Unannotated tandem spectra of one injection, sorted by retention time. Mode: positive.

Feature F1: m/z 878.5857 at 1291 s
strong (>30%): 146.9817 627.5307 751.5220 810.5956 605.5503 86.0970
medium (5-30%): 252.0028
weak (<5%): 81.0708 92.1130 467.2509 347.2325 109.1016 158.9649 835.7595 84.1062 88.0760 183.0090 209.2479

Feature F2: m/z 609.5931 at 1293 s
strong (>30%): 310.3102 308.2946
medium (5-30%): 325.3210 309.3262 307.3104 327.3368 591.5822 282.2791
weak (<5%): 200.9524

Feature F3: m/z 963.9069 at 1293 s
strong (>30%): 381.3834 645.6288 100.1126
medium (5-30%): 364.3566 663.5430 662.5416
weak (<5%): 117.1388 92.1047

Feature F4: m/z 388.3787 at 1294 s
strong (>30%): 89.0603 133.0859 116.9683 195.0360
medium (5-30%): 177.1119 134.9786
weak (<5%): 371.2264 147.8665 293.3633 317.0137 125.0169 126.9548 136.0070

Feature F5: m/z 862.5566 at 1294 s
strong (>30%): 236.0293 134.9818
medium (5-30%): 649.5160 124.0371
weak (<5%): 341.3062 761.5087

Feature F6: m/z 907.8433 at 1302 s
strong (>30%): 308.2946 307.3106 325.3210 589.5663

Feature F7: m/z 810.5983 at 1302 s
strong (>30%): 146.9818 627.5284
medium (5-30%): 86.0971 605.5488 751.5201 184.0734 810.5964
weak (<5%): 95.0862 264.2691 794.8456 109.1012 97.1017

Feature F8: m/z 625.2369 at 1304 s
strong (>30%): 308.2948 325.3214 307.3109
medium (5-30%): 589.5671
weak (<5%): 88.0764

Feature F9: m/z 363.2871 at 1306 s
strong (>30%): 90.9773 363.2869 158.9642
weak (<5%): 226.9515 89.0603 321.2401

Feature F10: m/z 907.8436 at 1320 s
strong (>30%): 308.2946 307.3106 325.3212 589.5664

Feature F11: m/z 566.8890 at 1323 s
strong (>30%): 264.2682 226.9514 158.9640 90.9772
medium (5-30%): 282.2773 311.3144 283.2825 236.2373 310.3053 252.2683 265.2715
weak (<5%): 309.3263 281.2931 300.3094 299.3054

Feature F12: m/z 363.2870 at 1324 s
strong (>30%): 90.9773 363.2869 158.9640
weak (<5%): 321.2405 226.9514

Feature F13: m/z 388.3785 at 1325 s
strong (>30%): 89.0604 133.0860 116.9683 195.0360
medium (5-30%): 177.1121 371.2268
weak (<5%): 315.0256

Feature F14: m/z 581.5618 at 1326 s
strong (>30%): 282.2789 308.2945
medium (5-30%): 281.2949 325.3212 307.3110 299.3051 563.5513

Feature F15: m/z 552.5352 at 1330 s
strong (>30%): 296.2946 282.2790
medium (5-30%): 268.2629 314.3044 133.0648 163.0751 107.0497 300.2906 310.3102 147.0804 145.0646
weak (<5%): 286.2735 121.0651 283.2849 95.0861 297.2755 177.0906

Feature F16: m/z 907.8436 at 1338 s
strong (>30%): 308.2946 325.3211 307.3106 589.5665

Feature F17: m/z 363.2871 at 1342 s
strong (>30%): 90.9773 363.2870 158.9641
medium (5-30%): 321.2401
weak (<5%): 226.9514 89.0604

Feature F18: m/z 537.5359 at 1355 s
strong (>30%): 282.2789
medium (5-30%): 281.2950 299.3056
weak (<5%): 129.9871 254.2474

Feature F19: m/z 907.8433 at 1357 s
strong (>30%): 308.2946 325.3212 307.3107
medium (5-30%): 589.5666
weak (<5%): 226.9512

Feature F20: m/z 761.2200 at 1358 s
strong (>30%): 184.0734
medium (5-30%): 300.0623 299.0614 91.0579 301.0593 167.0553 361.0260 239.0950 360.0291 226.9516 86.0972 359.0276 302.0596 225.0426 362.0272 168.0561 185.0763 216.9223 169.0530 384.3263
weak (<5%): 158.9636 241.0922

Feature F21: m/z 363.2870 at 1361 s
strong (>30%): 90.9773 363.2868 158.9640
weak (<5%): 321.2401 226.9514 89.0604

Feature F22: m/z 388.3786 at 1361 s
strong (>30%): 89.0604 116.9682 133.0860 195.0360
medium (5-30%): 177.1124 371.2276
weak (<5%): 92.1046 312.6877 107.0860 125.0781

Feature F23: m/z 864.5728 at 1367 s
strong (>30%): 236.0294 134.9817
medium (5-30%): 651.5316 124.0369
weak (<5%): 158.9646

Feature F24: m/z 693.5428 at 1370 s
strong (>30%): 693.5427
medium (5-30%): 381.3834 226.9514 411.4315 675.6715 100.1126 158.9641 216.9228 200.9516
weak (<5%): 90.9772 594.1199 520.3398 141.0897 141.8694 281.0921

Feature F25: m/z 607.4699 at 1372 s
strong (>30%): 308.2947 325.3213
medium (5-30%): 307.3105 310.3105 324.2907 589.5649
weak (<5%): 247.2422 323.3058 265.2528 341.3171 309.3292

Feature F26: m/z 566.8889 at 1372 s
strong (>30%): 311.3135 282.2772 283.2823 310.3073
medium (5-30%): 281.2948 309.3261 299.3057 328.3416 300.3111 226.9513 327.3369 158.9639 90.9771
weak (<5%): 312.3160 284.2856

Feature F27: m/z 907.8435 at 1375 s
strong (>30%): 308.2946 325.3213 307.3107 589.5667
weak (<5%): 571.5573

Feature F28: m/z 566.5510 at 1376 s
strong (>30%): 282.2773 311.3138 283.2826 310.3076
medium (5-30%): 281.2950 328.3413 309.3263 226.9514 300.3118 299.3056 327.3369 158.9641 90.9773

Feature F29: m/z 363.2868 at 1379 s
strong (>30%): 90.9772 363.2867 158.9640
medium (5-30%): 226.9505
weak (<5%): 89.0602 321.2390

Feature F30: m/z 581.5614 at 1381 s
strong (>30%): 308.2945 282.2788
medium (5-30%): 325.3214 299.3058 281.2955 307.3103 563.5494

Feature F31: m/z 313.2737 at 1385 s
strong (>30%): 313.2730 95.0861 85.1018
medium (5-30%): 81.0706 83.0863 109.1016 257.2475 97.1018 123.1168 103.0759 89.0602
weak (<5%): 239.2366 111.1171 137.1326 117.0911 151.1483 221.2245 99.0806 173.1544 159.1387 193.9644

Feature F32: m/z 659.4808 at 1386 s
strong (>30%): 591.4960
medium (5-30%): 90.9773 359.3127 105.0704 387.3463 313.2742 386.3395 358.3115
weak (<5%): 385.3295 92.1109 360.3199

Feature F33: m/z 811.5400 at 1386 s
strong (>30%): 217.0180 184.0736
medium (5-30%): 617.5117
weak (<5%): 264.2695 578.6808 291.0223 86.0973 80.9485 146.9827 303.2178 574.1099 501.5542 167.0566 186.2332

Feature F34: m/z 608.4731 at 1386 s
strong (>30%): 200.9521 309.2978 308.2911
medium (5-30%): 89.0603 326.3242 307.3120 325.3242 133.0857 324.2894 336.9264 590.5779 310.3094
weak (<5%): 226.9512 311.3123 325.2880 265.2516 498.9137 177.1122 303.0606 266.2543 558.8869 335.8166

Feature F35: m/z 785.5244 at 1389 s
strong (>30%): 217.0181 184.0734
medium (5-30%): 591.4970
weak (<5%): 80.9486

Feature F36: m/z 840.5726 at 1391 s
strong (>30%): 236.0295 134.9818
medium (5-30%): 184.0732 124.0370
weak (<5%): 627.5262 605.5471

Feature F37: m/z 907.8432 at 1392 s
strong (>30%): 308.2948 325.3213 307.3109
medium (5-30%): 589.5670

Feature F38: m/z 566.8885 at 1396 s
strong (>30%): 282.2786 310.3093
medium (5-30%): 311.3149 283.2839 300.2870 226.9514 158.9641 328.3164 90.9772
weak (<5%): 281.2949 299.3052 309.3266 327.3379

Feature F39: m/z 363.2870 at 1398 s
strong (>30%): 90.9773 363.2868 158.9641
weak (<5%): 226.9519 89.0603 321.2410

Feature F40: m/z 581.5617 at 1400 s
strong (>30%): 282.2791 308.2946
medium (5-30%): 299.3059 307.3105 281.2953 325.3208 563.5500
weak (<5%): 92.1055

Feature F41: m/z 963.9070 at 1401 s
strong (>30%): 381.3839 645.6286 100.1126
medium (5-30%): 364.3580 663.5595 662.5586
weak (<5%): 117.1388

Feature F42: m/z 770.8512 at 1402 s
strong (>30%): 226.9514 158.9642
medium (5-30%): 90.9772 362.9269
weak (<5%): 92.1105

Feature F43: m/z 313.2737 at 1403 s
strong (>30%): 313.2732 85.1019 95.0861
medium (5-30%): 109.1015 83.0862 81.0706 257.2473 97.1017 123.1172 89.0604 239.2367 103.0757
weak (<5%): 137.1320 91.0549 111.1169 117.0912 121.1015 149.0235 208.0656 79.0548 269.6977

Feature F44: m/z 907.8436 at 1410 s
strong (>30%): 308.2946 307.3107 325.3213
medium (5-30%): 589.5665

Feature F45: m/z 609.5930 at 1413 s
strong (>30%): 308.2946 310.3102 325.3212
medium (5-30%): 307.3106 309.3264 327.3368 591.5822
weak (<5%): 200.9521

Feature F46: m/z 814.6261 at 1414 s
strong (>30%): 184.0733
medium (5-30%): 814.6243 185.0770 86.0971 125.0000
weak (<5%): 546.3845 239.1253 236.0293 545.3837

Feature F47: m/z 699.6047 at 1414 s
strong (>30%): 239.0948 225.0429 384.3258 167.0555 240.0959 299.0613 105.0701
medium (5-30%): 300.0621 91.0581 226.0434 417.3466 401.3521 168.0560 400.3203 131.0855 295.1022 681.5904 355.3000 382.3090 149.0449 221.0851 122.0960

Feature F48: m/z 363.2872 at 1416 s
strong (>30%): 90.9773 363.2868 158.9640
weak (<5%): 321.2401 226.9509 89.0603

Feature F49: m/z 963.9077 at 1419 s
strong (>30%): 381.3840 645.6282 100.1127
medium (5-30%): 364.3566 663.5515 662.5526
weak (<5%): 117.1389 226.9515 661.5427

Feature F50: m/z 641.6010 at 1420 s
strong (>30%): 105.0702 358.3099 386.3416 308.2947
medium (5-30%): 324.2886 323.3036 307.3108 325.3215 306.2790 587.5455
weak (<5%): 158.9633 305.2948 122.0967 301.2111 605.5563 375.3356 341.3142 90.9772 554.2068 516.7312 111.8471 240.7785

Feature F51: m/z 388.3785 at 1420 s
strong (>30%): 89.0603 116.9682 133.0858 195.0357
medium (5-30%): 177.1121 371.2252
weak (<5%): 157.1595 194.9360

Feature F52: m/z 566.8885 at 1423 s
strong (>30%): 282.2789 310.3101
medium (5-30%): 300.2895 328.3203 283.2873
weak (<5%): 311.3192

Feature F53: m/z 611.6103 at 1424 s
strong (>30%): 282.2789 310.3091
medium (5-30%): 300.2894 328.3176 311.3140 309.2956 312.3171 308.2888 327.3320
weak (<5%): 326.3229 283.2625 593.5856 325.3201

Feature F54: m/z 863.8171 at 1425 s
strong (>30%): 308.2945 282.2789 325.3211 307.3109 281.2954 299.3047 563.5497
weak (<5%): 92.1048 226.9475 684.4106 582.7327

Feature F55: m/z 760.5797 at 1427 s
strong (>30%): 195.0359 116.9682 184.0733
medium (5-30%): 226.9512 216.9222 384.3258 152.9890 86.0971 158.9641 90.9772
weak (<5%): 134.9784 80.9484 88.9373 125.0002

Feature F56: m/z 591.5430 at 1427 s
strong (>30%): 310.3102 308.2944 591.5476
medium (5-30%): 307.3114 309.3269 325.3203 327.3358
weak (<5%): 89.0602 530.5817 133.0853

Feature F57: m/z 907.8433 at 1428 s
strong (>30%): 308.2946 307.3105 325.3211
medium (5-30%): 589.5664
weak (<5%): 226.9509

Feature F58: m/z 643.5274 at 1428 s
strong (>30%): 643.5243
medium (5-30%): 371.1626 105.0704 621.5918
weak (<5%): 293.2868 331.2620 144.9247 127.8256

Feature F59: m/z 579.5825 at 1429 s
strong (>30%): 296.2945 310.3102
medium (5-30%): 295.3110 309.3263 313.3209 327.3370 324.3252 282.2792 238.9995
weak (<5%): 306.9884 548.7141 299.3056

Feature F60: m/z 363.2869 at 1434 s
strong (>30%): 90.9772 363.2869 158.9640
weak (<5%): 321.2406 226.9515 89.0604

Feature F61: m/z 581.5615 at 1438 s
strong (>30%): 308.2945 282.2789
medium (5-30%): 325.3212 281.2952 307.3106 299.3057 296.2934 297.2991 563.5533 311.3131 310.3107

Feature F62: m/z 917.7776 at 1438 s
strong (>30%): 917.7773
medium (5-30%): 617.5109 661.5383 323.2548
weak (<5%): 92.1115 813.4840 109.1010 79.9876 87.9538

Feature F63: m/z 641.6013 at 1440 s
strong (>30%): 105.0703 386.3416 358.3098 308.2941 324.2892
medium (5-30%): 323.3051 306.2788 325.3207 307.3106 341.3166 587.5441 301.2099 605.5605
weak (<5%): 122.0963 305.2943 81.0708 90.9772 562.5776 284.2671 280.2658 238.0578 151.1691

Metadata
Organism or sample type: Homo sapiens
MS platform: Exactive (Thermo Scientific)
Run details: treatment: palmitate; extract: chloroform/methanol; strain: HepG2; material: hepatoma cells
Title: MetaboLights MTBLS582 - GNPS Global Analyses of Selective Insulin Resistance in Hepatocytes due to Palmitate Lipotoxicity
